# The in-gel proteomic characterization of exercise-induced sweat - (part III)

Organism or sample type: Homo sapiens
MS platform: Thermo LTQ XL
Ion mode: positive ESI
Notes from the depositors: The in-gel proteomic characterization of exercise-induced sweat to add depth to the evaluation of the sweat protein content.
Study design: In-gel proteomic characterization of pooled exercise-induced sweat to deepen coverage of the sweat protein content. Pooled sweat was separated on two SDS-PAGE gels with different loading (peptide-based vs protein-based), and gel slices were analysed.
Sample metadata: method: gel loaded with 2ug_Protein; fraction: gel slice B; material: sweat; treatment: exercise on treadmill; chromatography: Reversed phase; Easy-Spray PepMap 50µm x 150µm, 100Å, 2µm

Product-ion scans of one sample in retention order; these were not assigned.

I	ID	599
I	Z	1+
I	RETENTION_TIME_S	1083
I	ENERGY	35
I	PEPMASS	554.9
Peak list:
536.8 = 100
461.0 = 71
494.5 = 55
441.0 = 42
440.2 = 42
535.8 = 38
537.7 = 35
545.2 = 33
493.6 = 24
519.1 = 20
546.1 = 18
426.4 = 17
439.4 = 16
518.2 = 16
504.7 = 16
495.5 = 15
510.5 = 14
424.0 = 14
460.3 = 13
478.5 = 13
458.8 = 12
530.8 = 11
531.8 = 11
522.1 = 10
422.9 = 9
527.2 = 9
533.1 = 9
454.5 = 9
//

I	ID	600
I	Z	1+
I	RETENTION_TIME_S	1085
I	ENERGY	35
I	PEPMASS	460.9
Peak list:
443.0 = 100
367.0 = 29
461.1 = 26
420.0 = 19
451.0 = 18
325.0 = 18
444.2 = 17
346.9 = 17
442.3 = 16
452.0 = 13
346.0 = 10
424.7 = 9
414.9 = 9
437.1 = 7
365.9 = 6
247.2 = 6
425.3 = 5
386.9 = 4
419.0 = 4
//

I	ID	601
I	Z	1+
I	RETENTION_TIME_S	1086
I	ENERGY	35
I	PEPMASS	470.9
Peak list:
452.9 = 100
357.0 = 73
377.0 = 39
453.9 = 32
335.1 = 29
452.0 = 24
355.8 = 17
470.9 = 14
461.2 = 14
456.4 = 13
427.1 = 11
462.4 = 10
410.0 = 10
374.4 = 9
451.1 = 9
429.1 = 9
375.2 = 6
424.8 = 6
428.4 = 6
376.0 = 6
411.1 = 5
443.2 = 5
311.2 = 5
280.6 = 5
434.5 = 4
342.2 = 4
412.4 = 4
//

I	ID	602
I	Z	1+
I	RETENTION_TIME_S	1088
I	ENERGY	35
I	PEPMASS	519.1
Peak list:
500.8 = 100
281.1 = 54
405.0 = 52
425.0 = 36
477.4 = 29
503.2 = 25
501.7 = 24
509.3 = 17
461.4 = 13
510.5 = 12
502.6 = 11
478.1 = 9
518.9 = 9
403.7 = 8
488.1 = 8
483.4 = 8
482.4 = 7
488.7 = 6
372.1 = 6
434.1 = 5
474.3 = 5
481.0 = 5
511.5 = 5
496.6 = 5
495.4 = 4
456.1 = 4
//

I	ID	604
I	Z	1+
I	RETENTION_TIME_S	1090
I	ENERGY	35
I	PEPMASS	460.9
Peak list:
442.8 = 100
367.0 = 23
346.1 = 20
443.9 = 19
460.9 = 16
346.9 = 14
325.0 = 13
425.0 = 11
364.7 = 11
420.0 = 10
414.8 = 8
404.2 = 7
384.0 = 7
366.2 = 6
441.2 = 6
417.1 = 5
402.0 = 5
440.2 = 5
416.1 = 5
347.8 = 4
332.4 = 4
435.9 = 4
//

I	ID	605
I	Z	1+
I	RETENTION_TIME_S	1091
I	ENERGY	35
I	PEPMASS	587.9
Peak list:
570.9 = 100
570.1 = 56
569.2 = 37
472.8 = 32
473.8 = 31
578.5 = 23
492.8 = 22
588.1 = 21
494.0 = 21
551.2 = 8
542.0 = 8
574.0 = 7
451.1 = 7
543.7 = 7
434.1 = 7
513.9 = 6
552.0 = 6
491.4 = 6
562.1 = 5
464.3 = 5
555.4 = 5
459.5 = 4
397.7 = 4
549.7 = 4
//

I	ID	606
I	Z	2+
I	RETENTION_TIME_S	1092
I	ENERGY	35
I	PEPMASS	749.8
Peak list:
732.7 = 100
731.6 = 49
635.8 = 42
1138.6 = 42
1237.8 = 37
1067.5 = 36
741.1 = 32
823.4 = 26
536.5 = 22
1238.6 = 18
262.1 = 14
687.0 = 13
656.1 = 13
665.5 = 12
706.5 = 12
658.3 = 12
690.7 = 11
1139.7 = 11
952.5 = 11
693.7 = 11
749.7 = 10
824.4 = 9
964.7 = 9
738.9 = 9
618.7 = 9
735.9 = 9
1068.6 = 9
708.2 = 9
//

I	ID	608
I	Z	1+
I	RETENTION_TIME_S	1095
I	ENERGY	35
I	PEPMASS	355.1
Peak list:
267.0 = 100
284.8 = 13
//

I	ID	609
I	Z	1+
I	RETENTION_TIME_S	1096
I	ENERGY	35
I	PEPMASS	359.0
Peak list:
341.0 = 100
270.0 = 29
269.0 = 20
271.0 = 8
268.0 = 8
327.0 = 7
358.9 = 6
343.0 = 5
//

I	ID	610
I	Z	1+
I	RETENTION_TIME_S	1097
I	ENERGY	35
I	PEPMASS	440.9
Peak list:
424.0 = 100
423.0 = 59
424.8 = 30
347.9 = 25
158.9 = 24
400.8 = 19
328.0 = 19
399.8 = 16
432.5 = 15
347.0 = 15
305.0 = 14
433.6 = 9
397.1 = 9
398.1 = 9
410.4 = 8
441.1 = 8
395.9 = 8
327.0 = 7
175.1 = 6
384.2 = 6
382.8 = 5
326.4 = 5
344.2 = 4
279.0 = 4
421.3 = 4
160.0 = 4
329.3 = 4
416.0 = 4
//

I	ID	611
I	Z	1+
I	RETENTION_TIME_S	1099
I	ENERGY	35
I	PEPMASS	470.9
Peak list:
452.8 = 100
356.9 = 48
376.9 = 47
451.5 = 30
453.9 = 17
462.2 = 16
374.9 = 15
356.0 = 14
335.1 = 13
452.2 = 12
424.9 = 11
376.0 = 10
428.8 = 10
429.7 = 9
450.2 = 9
470.9 = 8
442.5 = 7
434.9 = 7
158.8 = 7
444.7 = 6
440.4 = 6
355.3 = 5
436.3 = 5
463.3 = 5
342.3 = 5
463.9 = 5
393.0 = 4
359.0 = 4
//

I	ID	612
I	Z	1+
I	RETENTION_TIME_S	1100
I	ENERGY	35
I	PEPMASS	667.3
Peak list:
553.3 = 100
648.7 = 23
649.7 = 17
572.8 = 5
609.4 = 5
569.1 = 4
//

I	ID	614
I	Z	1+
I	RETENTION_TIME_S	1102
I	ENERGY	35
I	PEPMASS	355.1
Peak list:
267.0 = 100
284.8 = 13
//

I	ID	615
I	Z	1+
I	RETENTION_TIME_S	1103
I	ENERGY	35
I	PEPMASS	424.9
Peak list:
158.9 = 100
331.0 = 57
406.9 = 53
406.2 = 34
383.8 = 10
311.0 = 10
348.9 = 8
329.9 = 7
407.7 = 7
310.3 = 7
424.7 = 5
268.2 = 5
//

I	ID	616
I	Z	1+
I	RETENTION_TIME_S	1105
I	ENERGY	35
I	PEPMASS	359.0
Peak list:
341.0 = 100
269.9 = 19
269.0 = 13
271.0 = 9
267.8 = 8
327.0 = 7
343.1 = 4
358.8 = 4
//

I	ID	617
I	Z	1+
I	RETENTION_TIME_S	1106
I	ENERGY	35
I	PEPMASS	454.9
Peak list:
436.8 = 100
435.8 = 38
360.8 = 32
437.7 = 17
340.8 = 16
419.2 = 15
445.4 = 10
350.9 = 10
434.5 = 9
430.5 = 9
428.0 = 8
359.0 = 8
319.0 = 8
446.5 = 8
405.7 = 7
440.2 = 6
413.8 = 6
453.2 = 6
432.5 = 5
425.3 = 5
413.1 = 5
409.1 = 5
411.2 = 4
256.3 = 4
454.9 = 4
426.6 = 4
410.4 = 4
//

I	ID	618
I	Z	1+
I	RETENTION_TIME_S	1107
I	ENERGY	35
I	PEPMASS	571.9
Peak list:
554.9 = 100
459.0 = 78
458.1 = 52
553.9 = 42
555.7 = 39
564.0 = 35
479.0 = 30
436.9 = 21
552.2 = 14
478.1 = 14
563.1 = 13
541.8 = 11
528.7 = 11
527.4 = 10
530.6 = 9
564.9 = 9
551.0 = 9
496.3 = 9
476.9 = 8
560.7 = 8
544.9 = 8
493.1 = 8
300.6 = 7
475.8 = 7
500.0 = 6
536.0 = 6
484.6 = 6
473.5 = 5
//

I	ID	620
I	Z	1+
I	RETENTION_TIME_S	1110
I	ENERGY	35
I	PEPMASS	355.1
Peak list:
267.0 = 100
285.0 = 12
//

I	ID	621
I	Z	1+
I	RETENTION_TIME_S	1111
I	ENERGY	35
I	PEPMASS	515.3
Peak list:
498.4 = 100
257.2 = 63
497.1 = 63
481.4 = 63
175.1 = 57
480.3 = 54
242.1 = 39
420.7 = 27
274.2 = 24
401.0 = 19
341.3 = 19
473.6 = 14
225.1 = 13
367.2 = 12
496.4 = 11
271.2 = 10
421.9 = 8
385.2 = 8
402.0 = 8
158.1 = 8
463.3 = 8
382.1 = 8
325.4 = 7
379.1 = 6
469.2 = 6
478.9 = 6
323.4 = 6
368.2 = 5
//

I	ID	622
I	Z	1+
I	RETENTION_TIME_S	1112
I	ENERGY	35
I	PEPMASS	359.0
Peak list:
340.9 = 100
270.0 = 21
269.0 = 16
271.1 = 10
327.0 = 7
268.0 = 6
358.7 = 6
265.0 = 6
341.9 = 6
//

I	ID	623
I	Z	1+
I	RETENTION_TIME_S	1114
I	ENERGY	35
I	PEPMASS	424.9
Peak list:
158.9 = 100
406.9 = 62
331.0 = 36
405.9 = 16
311.1 = 10
384.2 = 6
349.0 = 5
379.0 = 5
383.4 = 4
416.0 = 4
//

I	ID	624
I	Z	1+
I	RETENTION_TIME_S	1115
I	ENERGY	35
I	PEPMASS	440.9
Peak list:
423.9 = 100
423.1 = 58
425.1 = 34
328.0 = 33
347.9 = 24
327.1 = 17
399.8 = 16
432.9 = 16
159.0 = 12
397.5 = 12
347.1 = 12
398.2 = 11
406.0 = 11
401.0 = 10
422.5 = 10
396.1 = 6
365.8 = 6
418.6 = 5
433.8 = 5
362.1 = 5
160.1 = 5
381.9 = 5
353.3 = 4
299.3 = 4
376.4 = 4
345.5 = 4
413.1 = 4
//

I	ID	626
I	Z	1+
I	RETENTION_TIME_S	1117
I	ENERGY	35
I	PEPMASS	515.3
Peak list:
498.3 = 100
257.1 = 60
481.5 = 56
497.2 = 52
175.2 = 45
242.0 = 45
480.2 = 32
496.5 = 22
341.1 = 16
401.0 = 16
385.3 = 15
402.3 = 13
473.5 = 12
421.2 = 11
274.1 = 11
420.4 = 10
382.2 = 10
368.3 = 10
225.1 = 9
271.2 = 9
470.0 = 8
505.6 = 7
506.8 = 7
158.2 = 7
468.9 = 7
325.3 = 6
214.0 = 6
324.3 = 6
//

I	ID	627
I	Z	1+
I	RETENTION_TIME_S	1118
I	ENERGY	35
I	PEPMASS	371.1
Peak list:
355.0 = 100
352.9 = 12
//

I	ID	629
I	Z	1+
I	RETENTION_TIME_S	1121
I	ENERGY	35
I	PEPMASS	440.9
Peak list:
424.0 = 100
423.0 = 46
425.0 = 42
328.0 = 36
401.0 = 34
347.9 = 31
326.9 = 26
158.9 = 24
432.9 = 24
346.8 = 18
396.0 = 12
409.8 = 9
406.1 = 9
417.3 = 9
417.9 = 8
399.9 = 8
419.7 = 7
398.3 = 7
378.2 = 6
380.9 = 6
427.8 = 5
351.2 = 5
362.0 = 5
365.8 = 5
384.2 = 5
342.8 = 4
293.4 = 4
421.2 = 4
//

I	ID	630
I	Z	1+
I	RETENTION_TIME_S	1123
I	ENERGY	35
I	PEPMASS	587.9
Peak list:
570.7 = 100
570.0 = 93
578.6 = 55
473.1 = 52
569.1 = 41
493.9 = 32
473.9 = 22
491.6 = 21
555.9 = 19
492.8 = 16
552.0 = 15
562.1 = 14
451.1 = 9
458.9 = 9
551.3 = 9
556.9 = 9
542.7 = 8
565.7 = 8
530.0 = 7
576.7 = 7
378.5 = 7
490.2 = 7
518.3 = 6
571.6 = 6
566.5 = 6
531.1 = 6
536.3 = 6
552.7 = 5
//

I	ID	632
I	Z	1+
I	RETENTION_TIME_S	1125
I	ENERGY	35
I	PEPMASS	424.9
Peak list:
158.9 = 100
330.9 = 43
407.0 = 43
406.1 = 18
310.8 = 17
384.0 = 10
407.9 = 8
381.3 = 5
383.2 = 5
330.1 = 4
378.9 = 4
348.9 = 4
382.4 = 4
//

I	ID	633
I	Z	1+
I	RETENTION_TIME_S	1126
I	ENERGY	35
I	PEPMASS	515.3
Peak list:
498.4 = 100
481.4 = 64
257.3 = 63
480.4 = 52
496.9 = 50
242.2 = 43
175.1 = 42
497.7 = 36
274.1 = 20
473.9 = 19
225.1 = 19
341.3 = 18
385.3 = 14
368.3 = 14
401.0 = 13
471.3 = 12
256.6 = 12
420.9 = 11
271.3 = 11
158.1 = 10
324.3 = 9
402.3 = 8
421.9 = 8
469.1 = 8
469.9 = 8
382.3 = 8
367.2 = 7
499.2 = 7
//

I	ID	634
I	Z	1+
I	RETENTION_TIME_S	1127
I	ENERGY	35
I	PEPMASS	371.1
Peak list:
355.2 = 100
353.1 = 10
282.1 = 4
//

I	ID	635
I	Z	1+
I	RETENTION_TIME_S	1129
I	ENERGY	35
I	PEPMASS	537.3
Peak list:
519.4 = 100
477.3 = 44
381.4 = 19
518.7 = 13
423.0 = 7
520.4 = 5
//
